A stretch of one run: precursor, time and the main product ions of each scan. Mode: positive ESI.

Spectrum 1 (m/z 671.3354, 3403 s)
278.3072 → 2.85
295.2822 → 51.22
296.3073 → 22.57
297.3190 → 22.29
339.9724 → 10.55
341.1353 → 4.54
342.1367 → 14.87
540.7516 → 2.07
653.5192 → 16.77
654.3557 → 100.00

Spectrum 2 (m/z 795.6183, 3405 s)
184.0600 → 100.00
185.0416 → 7.42
613.6208 → 2.23
653.6309 → 3.23
654.6566 → 14.23
655.6255 → 36.18
737.6179 → 9.81

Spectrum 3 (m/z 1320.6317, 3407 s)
510.5740 → 13.34
599.7919 → 13.06
610.7580 → 10.82
612.5402 → 14.36
628.7800 → 8.93
629.8354 → 43.68
630.8688 → 10.30
631.6844 → 30.69
783.4695 → 13.22
793.5593 → 13.26
810.6913 → 100.00
811.8947 → 66.75
954.8243 → 14.50
956.8993 → 11.02
1116.9291 → 31.05
1117.9956 → 53.61
1235.3715 → 13.18
1263.8157 → 12.66

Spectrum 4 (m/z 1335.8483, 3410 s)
628.6935 → 27.52
646.9254 → 18.52
780.7881 → 22.90
786.9325 → 19.57
787.8792 → 18.91
788.6198 → 21.92
795.8110 → 45.50
797.0394 → 50.47
798.8058 → 19.53
810.8541 → 64.56
812.6611 → 100.00
968.8568 → 27.21
969.8799 → 47.42
970.8791 → 39.46
979.5014 → 21.10
1114.9132 → 50.18
1132.5664 → 35.44
1317.9752 → 49.29

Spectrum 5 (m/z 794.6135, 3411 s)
184.0792 → 21.56
652.8098 → 10.57
653.6216 → 100.00

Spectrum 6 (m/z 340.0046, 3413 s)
97.1087 → 4.13
104.0805 → 4.46
121.0762 → 10.91
130.9458 → 4.37
135.1765 → 4.82
137.1189 → 3.12
213.2390 → 2.82
219.0904 → 15.11
226.2594 → 2.93
255.3106 → 7.57
263.0352 → 21.57
265.3055 → 19.54
276.0533 → 100.00
282.8440 → 6.12
284.2596 → 7.04
321.3450 → 7.86
322.3422 → 18.13
324.9761 → 3.36

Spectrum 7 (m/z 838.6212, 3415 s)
184.0922 → 100.00
185.0566 → 21.79
186.0672 → 7.95
653.6959 → 11.36

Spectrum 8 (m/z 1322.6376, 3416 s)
510.7164 → 14.66
536.5229 → 24.13
631.6566 → 10.02
770.6783 → 38.79
787.1741 → 12.71
799.0582 → 11.33
810.5045 → 16.67
811.6129 → 43.33
812.7785 → 100.00
813.7745 → 15.97
955.8323 → 10.33
965.5909 → 17.69
1013.1793 → 22.47
1159.8213 → 18.10
1252.0447 → 20.12
1276.2938 → 39.79
1291.3724 → 11.87
1304.6666 → 21.11

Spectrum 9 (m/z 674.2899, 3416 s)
281.2497 → 8.27
297.3634 → 11.60
298.3672 → 10.77
311.2882 → 11.98
364.2754 → 49.81
392.4445 → 16.33
530.0724 → 7.60
600.6612 → 5.23
614.8118 → 5.70
617.4832 → 10.02
618.5685 → 8.60
627.5978 → 6.07
628.8960 → 6.84
632.8550 → 4.75
638.9594 → 10.16
655.7631 → 37.34
656.6735 → 100.00
657.4495 → 52.89

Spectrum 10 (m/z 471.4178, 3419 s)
145.1443 → 2.84
173.0852 → 23.14
201.1057 → 100.00
202.0780 → 7.19
217.1282 → 2.79
219.1192 → 7.60
243.1368 → 6.71
359.2241 → 2.59
415.2332 → 3.63
453.5108 → 5.97
454.5123 → 2.90

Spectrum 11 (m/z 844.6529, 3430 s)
95.0853 → 2.40
124.9995 → 3.86
184.0733 → 100.00
281.2474 → 79.15
309.2785 → 78.42
659.5953 → 18.79

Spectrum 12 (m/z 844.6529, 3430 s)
184.1250 → 4.28
281.2164 → 15.17
309.2729 → 21.80
659.6320 → 100.00
703.6955 → 9.47
785.6508 → 2.38
786.6565 → 14.55

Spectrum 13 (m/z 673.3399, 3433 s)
151.1566 → 2.66
279.3472 → 4.42
296.3266 → 31.81
297.3297 → 39.45
298.3658 → 5.06
299.3382 → 4.98
340.1712 → 3.63
341.2168 → 6.15
342.0627 → 15.53
342.9951 → 7.43
343.9978 → 4.11
615.7820 → 3.27
617.5289 → 6.02
637.7996 → 8.28
638.7674 → 5.88
654.9252 → 23.73
655.7391 → 62.65
656.4280 → 100.00

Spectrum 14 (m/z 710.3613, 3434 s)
266.2594 → 35.79
267.3046 → 40.37
283.2527 → 100.00
297.2934 → 84.12
379.3234 → 12.76
495.3064 → 12.07
570.5938 → 11.23
650.7492 → 12.17
652.7596 → 18.09
653.5680 → 48.92
654.5685 → 94.20
666.6446 → 12.73
667.6823 → 16.94
674.9380 → 19.98
675.7159 → 18.04
691.7457 → 50.18
692.7151 → 83.86
693.6865 → 49.29

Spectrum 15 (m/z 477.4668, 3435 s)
95.0853 → 40.36
97.1009 → 35.82
109.1011 → 59.86
111.1167 → 35.82
123.1168 → 69.24
125.1323 → 16.38
137.1326 → 78.17
141.0910 → 19.26
151.1482 → 36.57
155.1068 → 17.30
165.1273 → 20.51
165.1640 → 29.15
179.1796 → 24.58
183.1380 → 58.94
207.1742 → 17.81
225.1850 → 16.11
459.4561 → 57.96
477.4618 → 100.00

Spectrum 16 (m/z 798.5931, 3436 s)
184.0493 → 100.00
185.0530 → 13.40
186.0591 → 3.31
614.6074 → 2.30
657.6375 → 5.23
738.6136 → 13.07
739.6239 → 7.18
755.5850 → 4.22

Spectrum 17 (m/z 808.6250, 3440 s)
184.0561 → 95.80
625.5568 → 18.08
653.5636 → 2.25
667.6368 → 6.43
749.5613 → 100.00
750.5919 → 3.78

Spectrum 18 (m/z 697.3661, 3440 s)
283.2876 → 28.44
284.3083 → 12.35
305.3357 → 7.84
323.3846 → 40.14
340.0301 → 17.33
567.3868 → 7.56
572.6648 → 9.11
573.5895 → 12.29
585.3674 → 17.65
599.7811 → 8.68
636.7239 → 11.38
639.7635 → 9.33
640.8358 → 14.60
641.5305 → 100.00
662.6647 → 21.44
678.7156 → 34.16
679.7428 → 89.55
680.5549 → 56.64

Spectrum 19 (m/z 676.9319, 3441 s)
184.1591 → 13.31
283.2929 → 9.46
313.2706 → 24.65
364.2652 → 100.00
365.1904 → 11.75
369.3655 → 10.21
370.4072 → 5.98
392.3905 → 6.92
564.5367 → 6.63
565.3718 → 7.13
593.5408 → 6.60
618.6518 → 5.93
620.4698 → 17.15
621.4573 → 93.91
641.6440 → 8.92
658.6321 → 84.76
659.7238 → 34.76
660.4449 → 11.44

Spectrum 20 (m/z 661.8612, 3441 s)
95.0855 → 2.31
97.1005 → 2.19
109.1011 → 2.31
123.1164 → 3.79
493.2470 → 4.43
549.3125 → 44.46
550.3165 → 7.45
605.3751 → 100.00
606.3810 → 18.15

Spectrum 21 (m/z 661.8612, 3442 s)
549.2745 → 12.54
550.4187 → 3.81
605.3761 → 100.00
606.4138 → 40.50
625.6880 → 2.64
643.5995 → 21.42
644.6196 → 8.95

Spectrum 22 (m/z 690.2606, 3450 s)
92.0533 → 3.72
184.0733 → 100.00
189.0962 → 3.24
208.8295 → 3.10
231.1717 → 3.75
311.9997 → 3.66
338.9742 → 3.40
416.2696 → 3.43
417.1129 → 3.46
427.2330 → 4.93
496.5115 → 3.45
577.3435 → 16.25
578.3482 → 9.09
633.4067 → 31.40
634.4089 → 28.86
670.5223 → 4.49

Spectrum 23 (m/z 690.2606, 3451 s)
184.0837 → 19.15
365.4061 → 6.37
406.4996 → 5.91
407.5003 → 12.02
511.3081 → 6.10
549.5742 → 68.80
578.4282 → 8.83
615.6698 → 5.87
630.4689 → 10.07
633.4965 → 91.02
634.5040 → 100.00
644.6483 → 8.12
653.7752 → 8.76
654.6755 → 12.09
658.7944 → 6.17
671.7493 → 57.13
672.7272 → 95.75
673.6769 → 21.68

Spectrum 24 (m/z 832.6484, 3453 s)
124.9999 → 3.03
146.9816 → 8.44
184.0733 → 100.00
185.0775 → 2.41
246.0889 → 2.95
269.2475 → 14.71
281.2482 → 2.35
309.2787 → 15.21
341.3048 → 2.30
369.2102 → 4.73
627.5302 → 2.70
649.5130 → 19.04
773.4925 → 2.59

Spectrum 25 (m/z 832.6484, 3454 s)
184.0736 → 14.18
269.2741 → 12.10
309.3166 → 10.52
647.6753 → 16.24
649.5748 → 16.54
691.5828 → 15.86
734.6072 → 5.32
747.7458 → 5.49
773.5610 → 100.00
774.7219 → 18.51
789.5274 → 18.97
814.7502 → 10.47
815.7512 → 3.59

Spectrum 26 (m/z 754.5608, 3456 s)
266.2967 → 4.09
267.2859 → 3.68
363.3954 → 4.77
364.3277 → 85.16
365.3021 → 100.00
366.2843 → 47.49
389.3536 → 24.61
390.3298 → 56.35
391.3069 → 52.39
392.2913 → 11.24
440.4984 → 2.37
612.7322 → 3.51
613.5972 → 36.33
695.5485 → 2.09
711.5943 → 2.18
735.7141 → 6.46
736.6478 → 38.57

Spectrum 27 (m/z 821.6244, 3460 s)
184.0634 → 100.00
185.0410 → 4.83
639.6479 → 8.69
681.6599 → 14.15
763.5923 → 40.26

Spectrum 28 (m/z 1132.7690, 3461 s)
264.3013 → 2.01
309.2764 → 6.13
610.6649 → 4.57
628.6472 → 68.46
646.6984 → 13.83
720.8192 → 5.03
721.6763 → 14.84
790.8068 → 7.86
808.6880 → 5.84
952.8674 → 17.32
969.9065 → 2.67
970.8030 → 12.78
1114.8698 → 100.00
1115.8099 → 3.09

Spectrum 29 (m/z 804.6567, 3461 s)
95.0853 → 2.08
124.9999 → 2.73
146.9818 → 2.83
184.0735 → 100.00
185.0772 → 27.61
186.0779 → 25.81
187.0814 → 5.01
663.5280 → 2.63
745.5211 → 2.48

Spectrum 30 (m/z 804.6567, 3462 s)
184.0544 → 12.89
185.0366 → 3.15
186.0653 → 3.85
390.3404 → 4.80
391.4368 → 4.88
416.3665 → 4.53
443.3622 → 4.58
444.3492 → 5.63
605.6985 → 10.80
619.6361 → 100.00
635.5925 → 5.12
663.6694 → 47.09
745.5378 → 14.71
746.7101 → 26.20
761.7103 → 3.30
769.7600 → 3.88
786.7492 → 13.99
787.8131 → 6.23

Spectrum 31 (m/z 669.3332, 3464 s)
137.1197 → 2.13
295.2889 → 65.23
340.0110 → 25.15
613.5093 → 6.28
649.6688 → 2.09
650.7750 → 10.85
652.2309 → 100.00

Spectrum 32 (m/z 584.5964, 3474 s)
284.2978 → 9.41
296.3264 → 35.23
299.2917 → 9.11
408.4562 → 9.81
436.4969 → 5.81
440.4702 → 8.03
450.5324 → 6.55
454.4572 → 15.27
464.5310 → 6.59
468.4741 → 19.36
482.5005 → 19.54
496.5121 → 20.15
510.5499 → 18.37
524.5161 → 13.35
528.4121 → 6.46
538.5585 → 10.58
566.6182 → 100.00
584.5980 → 21.24

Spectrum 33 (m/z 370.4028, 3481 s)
352.4324 → 100.00
353.4136 → 12.61

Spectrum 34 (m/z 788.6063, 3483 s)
184.0746 → 100.00
185.0518 → 12.68
186.1222 → 3.60
603.6111 → 11.76

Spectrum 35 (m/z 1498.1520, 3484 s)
734.5819 → 23.07
735.6636 → 96.00
736.5933 → 52.20
748.5532 → 37.40
749.7695 → 58.84
750.7543 → 56.01
752.4136 → 29.74
759.7029 → 21.46
761.8978 → 20.21
762.6642 → 38.92
763.6534 → 100.00
764.7377 → 63.96
776.8015 → 42.80
796.5977 → 26.78
834.8357 → 16.10
959.6891 → 30.52
1059.5099 → 16.55
1125.5206 → 37.92

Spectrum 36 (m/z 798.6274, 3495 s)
184.0334 → 100.00
185.0271 → 19.06
186.0135 → 4.12
414.2692 → 2.69
657.5680 → 8.53
675.5262 → 3.05
755.5226 → 44.92

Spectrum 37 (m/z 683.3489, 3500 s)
195.2114 → 2.32
291.3195 → 12.35
309.3018 → 100.00
314.3688 → 4.22
339.9991 → 35.62
537.4593 → 4.92
559.5440 → 2.80
626.2342 → 4.60
627.5098 → 13.73
664.4438 → 6.55
665.7498 → 50.63
666.4112 → 71.09

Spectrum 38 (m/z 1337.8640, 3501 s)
566.5790 → 8.89
630.6143 → 9.20
770.7898 → 19.54
771.9199 → 20.78
772.8153 → 100.00
797.7186 → 13.23
798.8670 → 6.90
800.8727 → 9.50
898.8439 → 4.83
955.1146 → 13.35
971.4474 → 7.87
972.9362 → 5.89
974.6474 → 5.22
1116.8776 → 33.08
1134.8903 → 12.67
1175.2241 → 7.45
1319.3907 → 9.29
1320.0519 → 19.69

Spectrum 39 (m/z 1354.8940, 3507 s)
566.6732 → 11.49
567.6855 → 4.20
788.6700 → 100.00
789.7196 → 50.34

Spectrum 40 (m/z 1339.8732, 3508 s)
552.5863 → 8.37
567.7923 → 4.60
568.6505 → 5.88
632.8896 → 3.41
760.6218 → 3.07
762.6935 → 6.65
770.5861 → 6.17
771.5897 → 5.55
772.7161 → 97.90
773.7195 → 30.27
774.6879 → 17.00
775.8845 → 5.50
788.7202 → 100.00
960.9644 → 3.18
972.6904 → 3.31
1118.9039 → 3.34
1137.2435 → 5.47
1321.9817 → 13.10

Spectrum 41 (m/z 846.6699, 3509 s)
184.0287 → 72.12
526.3113 → 2.60
552.4743 → 2.62
562.2714 → 4.28
564.2793 → 2.70
580.4271 → 3.93
659.6780 → 3.85
660.6327 → 7.78
661.7074 → 69.09
663.7042 → 2.04
705.6027 → 100.00
786.8589 → 4.55
787.6005 → 18.84
788.6152 → 61.08
811.7239 → 2.65
828.8622 → 4.20
829.8697 → 5.04

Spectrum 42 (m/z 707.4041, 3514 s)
184.0656 → 6.77
322.0602 → 34.77
333.3616 → 24.94
351.3233 → 100.00
351.9762 → 2.10
566.5795 → 6.34
651.5122 → 2.58
688.9307 → 3.53
690.2441 → 60.50

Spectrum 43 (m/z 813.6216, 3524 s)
184.0809 → 100.00
185.0349 → 15.87
186.1135 → 2.17
753.6035 → 5.60
754.6251 → 2.20
794.7433 → 3.15
795.7698 → 10.28

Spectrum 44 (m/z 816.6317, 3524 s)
184.0782 → 100.00
185.0607 → 27.83
186.1434 → 8.58
456.4503 → 2.13
631.6544 → 54.69
675.6053 → 2.11
773.5901 → 3.32

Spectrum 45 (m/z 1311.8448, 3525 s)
309.2778 → 5.93
524.5179 → 10.06
566.6605 → 7.15
586.5557 → 2.56
604.7961 → 3.02
746.7357 → 63.04
772.7556 → 4.93
788.6136 → 100.00
789.6746 → 4.28
790.6971 → 2.44
1090.9458 → 2.35
1093.9408 → 2.69
1277.0759 → 2.29
1293.9661 → 6.14

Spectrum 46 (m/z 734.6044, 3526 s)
184.0862 → 100.00
294.3320 → 46.04
296.3073 → 2.90

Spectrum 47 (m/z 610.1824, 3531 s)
147.0656 → 3.98
149.0449 → 13.77
221.0844 → 30.08
239.0949 → 9.99
266.9990 → 10.00
281.0510 → 19.15
285.0095 → 22.08
299.0616 → 15.00
344.9768 → 3.62
355.0699 → 100.00
400.9846 → 14.44
415.0364 → 11.38
418.9948 → 4.91
489.0555 → 2.37

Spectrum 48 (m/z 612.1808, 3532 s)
149.0450 → 21.04
221.0844 → 36.45
222.0848 → 10.15
223.0805 → 10.96
239.0950 → 11.53
264.2682 → 14.09
266.9990 → 11.27
281.0508 → 17.68
283.0483 → 12.78
285.0096 → 21.45
287.0067 → 14.28
299.0618 → 12.84
301.0587 → 11.30
355.0702 → 64.50
356.0706 → 40.41
357.0678 → 100.00
402.9822 → 18.16
417.0345 → 13.92

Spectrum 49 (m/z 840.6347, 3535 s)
184.0657 → 60.30
185.0309 → 13.54
186.0441 → 4.16
654.7105 → 3.03
655.5897 → 100.00
742.6368 → 2.06
822.8083 → 2.01

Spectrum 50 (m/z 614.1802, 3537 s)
149.0448 → 21.19
151.0415 → 12.13
221.0842 → 20.86
222.0850 → 11.14
223.0808 → 29.32
264.2682 → 12.62
265.2720 → 10.81
268.9959 → 12.56
283.0482 → 19.75
287.0067 → 27.81
301.0587 → 14.73
355.0698 → 19.59
356.0710 → 25.15
357.0675 → 100.00
358.0677 → 43.24
359.0654 → 55.47
402.9819 → 12.95
404.9800 → 14.70

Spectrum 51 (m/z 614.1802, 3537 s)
223.2178 → 3.44
269.1184 → 2.76
283.1134 → 5.23
284.1420 → 2.46
285.0705 → 2.44
355.1212 → 21.19
356.1327 → 27.22
357.0958 → 100.00
358.1259 → 48.29
359.0956 → 69.24
373.1546 → 4.58
374.2553 → 2.53
375.1864 → 4.63
557.4069 → 5.12
558.5315 → 2.73
581.2208 → 14.73
595.7568 → 5.06
597.1197 → 12.73

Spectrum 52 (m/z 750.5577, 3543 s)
184.0900 → 15.04
185.0573 → 6.26
361.4386 → 11.82
364.2643 → 56.25
387.3880 → 15.25
390.2923 → 62.26
392.4177 → 5.83
606.7229 → 11.96
607.6097 → 49.12
608.7177 → 22.55
609.5725 → 100.00
651.5967 → 4.84
663.5653 → 49.73
664.5352 → 9.73
707.5677 → 34.38
715.6473 → 6.53
732.4406 → 28.03
733.8291 → 7.72

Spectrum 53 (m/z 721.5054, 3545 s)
184.0733 → 100.00
184.9396 → 6.04
185.0773 → 18.62
299.7963 → 7.92
331.6842 → 6.43
495.2560 → 16.39
551.3152 → 6.26
581.5378 → 12.15
607.3644 → 7.57

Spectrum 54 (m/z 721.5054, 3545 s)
184.0692 → 35.38
185.1629 → 4.77
343.2044 → 3.17
579.6700 → 13.21
580.6585 → 43.63
581.5883 → 100.00
582.4919 → 2.83
607.5981 → 3.81
663.4879 → 50.54
664.4868 → 2.34
704.8512 → 4.66
705.7247 → 2.96

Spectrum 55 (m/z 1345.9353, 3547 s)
607.4365 → 4.05
638.8154 → 19.13
639.5696 → 3.53
656.7294 → 21.35
664.6969 → 6.68
665.4728 → 12.52
666.3243 → 5.14
683.6471 → 12.34
818.8277 → 18.76
980.8011 → 51.86
999.6472 → 5.90
1021.7506 → 12.22
1142.8517 → 100.00
1205.9723 → 3.64
1328.0364 → 9.08
1328.8051 → 15.22

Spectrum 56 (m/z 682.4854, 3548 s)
319.3614 → 2.99
336.2840 → 4.11
411.3614 → 2.91
535.3365 → 4.27
549.6481 → 7.12
581.6742 → 4.62
626.5812 → 3.01
647.6352 → 11.63
664.8448 → 19.35
665.5769 → 100.00

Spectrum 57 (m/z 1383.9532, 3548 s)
627.8732 → 17.32
636.8702 → 13.17
776.4519 → 13.93
789.7689 → 38.65
815.6416 → 9.70
980.9622 → 20.18
1020.9436 → 100.00
1182.8717 → 52.69

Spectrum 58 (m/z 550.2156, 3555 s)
95.0852 → 5.22
109.1010 → 4.43
147.0655 → 7.81
149.0449 → 25.95
207.0323 → 9.86
221.0845 → 100.00
225.0430 → 31.84
239.0949 → 36.13
264.2686 → 21.62
265.2715 → 22.95
281.0508 → 23.96
282.2794 → 4.53
283.2823 → 3.51
295.1028 → 40.62
299.0615 → 16.56
313.1139 → 3.71
355.0694 → 10.53
369.1217 → 29.32

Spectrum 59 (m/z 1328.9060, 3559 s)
383.3069 → 4.21
439.2592 → 7.22
440.3053 → 7.14
495.2204 → 20.64
496.2907 → 33.01
497.3489 → 21.48
498.3477 → 6.10
551.3730 → 13.92
552.3362 → 28.10
553.4329 → 17.31
607.4335 → 18.26
608.4332 → 41.14
609.4322 → 29.59
610.4568 → 10.65
663.4883 → 37.74
664.4650 → 92.04
665.4880 → 100.00
666.5328 → 37.11

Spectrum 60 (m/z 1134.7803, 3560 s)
612.6948 → 4.19
630.0690 → 2.31
630.7020 → 57.81
648.6842 → 10.33
792.7167 → 10.30
810.8241 → 2.66
954.7890 → 16.86
972.8038 → 14.66
1116.8457 → 100.00

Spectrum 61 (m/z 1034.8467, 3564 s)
352.4363 → 4.36
353.4114 → 3.54
370.3792 → 81.84
371.3659 → 100.00

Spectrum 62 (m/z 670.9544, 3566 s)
283.2794 → 50.54
284.3076 → 46.81
285.3174 → 51.51
311.3531 → 25.95
313.3300 → 34.69
420.4128 → 8.70
425.3058 → 12.11
523.6298 → 20.16
537.5025 → 15.60
611.5430 → 8.66
613.7460 → 24.59
614.4931 → 73.17
635.5626 → 14.94
638.5180 → 10.24
642.9935 → 8.80
652.7687 → 100.00
653.6774 → 68.63
654.3912 → 40.64

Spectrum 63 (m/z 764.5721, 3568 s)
184.0480 → 71.48
185.1447 → 22.78
186.0736 → 6.77
264.3220 → 8.34
361.3477 → 2.53
378.2148 → 6.02
387.2272 → 2.60
404.4083 → 15.14
443.4319 → 3.12
553.6183 → 3.29
579.6024 → 100.00
584.5945 → 18.33
586.9171 → 2.22
602.6945 → 7.73
623.5064 → 3.24
663.5315 → 7.31
665.4879 → 3.50
721.7762 → 3.06

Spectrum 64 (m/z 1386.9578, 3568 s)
606.5067 → 0.64
788.8236 → 1.18
802.6664 → 0.62
993.8274 → 2.06
994.8737 → 0.98
1020.8641 → 14.36
1021.8418 → 7.11
1022.8605 → 10.36
1109.8376 → 0.65
1182.8663 → 1.97
1183.9180 → 3.68
1184.8987 → 1.50
1193.8312 → 0.68
1255.1221 → 0.61
1265.8857 → 0.62
1343.9012 → 1.19
1370.1450 → 1.04
1386.9767 → 100.00

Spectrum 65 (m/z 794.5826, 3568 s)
132.1382 → 13.82
164.0083 → 8.26
184.0733 → 100.00
264.2682 → 2.92
631.5631 → 3.98
653.5471 → 21.73
751.5221 → 3.26
794.5891 → 2.36

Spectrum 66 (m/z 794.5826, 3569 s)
184.0585 → 26.20
390.3503 → 2.86
404.2914 → 3.94
405.3485 → 4.82
406.3707 → 4.07
607.7072 → 3.09
609.6877 → 5.29
613.7376 → 6.70
631.7913 → 3.88
639.6313 → 4.01
653.0280 → 5.25
653.6402 → 100.00
663.6122 → 2.57
734.6821 → 3.75
735.6907 → 3.06
751.6091 → 23.90
775.8002 → 3.20
776.7318 → 4.38

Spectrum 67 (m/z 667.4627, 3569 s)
440.2039 → 3.14
441.2084 → 10.78
442.2113 → 16.54
443.2151 → 9.27
496.2669 → 6.96
497.2721 → 48.78
498.2745 → 100.00
499.2778 → 80.81
553.3348 → 14.31
554.3376 → 55.42
555.3403 → 66.16
609.3969 → 2.33
610.3998 → 7.96
611.4031 → 23.17
667.4629 → 3.42

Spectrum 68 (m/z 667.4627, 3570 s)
553.3839 → 3.18
554.4175 → 9.28
555.4440 → 11.79
609.5488 → 5.96
610.5269 → 39.50
611.4691 → 100.00

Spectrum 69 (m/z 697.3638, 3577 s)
305.3663 → 15.70
323.3605 → 100.00
340.0662 → 26.78
679.0895 → 2.58
680.3197 → 78.32

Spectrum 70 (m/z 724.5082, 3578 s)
361.3264 → 41.02
364.2840 → 100.00
365.3199 → 2.54
443.3884 → 2.49
459.3477 → 2.33
576.5817 → 3.49
585.7048 → 3.60
599.4572 → 2.38
601.6218 → 3.77
606.6054 → 2.35
627.5948 → 11.68
647.7505 → 2.38
663.6575 → 8.26
664.9977 → 9.93
665.6068 → 25.24
679.4603 → 2.48
706.5975 → 26.46
707.6401 → 4.82

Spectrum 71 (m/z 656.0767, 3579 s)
199.1428 → 8.59
201.1622 → 11.57
264.2884 → 9.76
297.3578 → 14.72
341.3314 → 31.10
342.3044 → 8.28
353.3555 → 8.81
369.4389 → 30.72
371.4100 → 26.03
428.2961 → 15.69
567.7789 → 12.43
599.6269 → 32.03
600.4765 → 17.88
619.8492 → 9.51
622.0927 → 9.05
637.7388 → 100.00
638.7272 → 52.36
639.8066 → 20.15

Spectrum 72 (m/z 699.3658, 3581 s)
153.1888 → 2.62
165.1795 → 2.32
307.3666 → 11.81
323.3499 → 62.65
324.3198 → 37.74
325.3621 → 43.09
340.0944 → 9.77
341.1264 → 7.50
342.0731 → 13.15
679.7297 → 2.71
680.9679 → 7.89
682.3351 → 100.00

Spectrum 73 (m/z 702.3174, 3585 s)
95.0857 → 1.04
109.1015 → 0.59
265.2581 → 0.64
266.2866 → 0.53
309.2770 → 1.42
311.2581 → 4.69
313.2741 → 12.74
339.2894 → 24.50
364.2612 → 3.65
390.2774 → 1.25
392.2937 → 0.88
702.3225 → 100.00

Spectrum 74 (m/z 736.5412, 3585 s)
184.0734 → 100.00
185.0768 → 24.63
186.0779 → 9.96
227.2005 → 10.57
228.2045 → 8.41
266.2842 → 77.88
294.3151 → 20.39
495.2701 → 2.51
551.3300 → 9.26
607.3903 → 12.32
663.4499 → 8.07

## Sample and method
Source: Homo sapiens
Mass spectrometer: LTQ Orbitrap Velos
Treatment: icMERS-CoV infection
Extract: MPLEx chloroform phase (lipids)
Method: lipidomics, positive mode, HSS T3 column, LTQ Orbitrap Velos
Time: 24 h
Material: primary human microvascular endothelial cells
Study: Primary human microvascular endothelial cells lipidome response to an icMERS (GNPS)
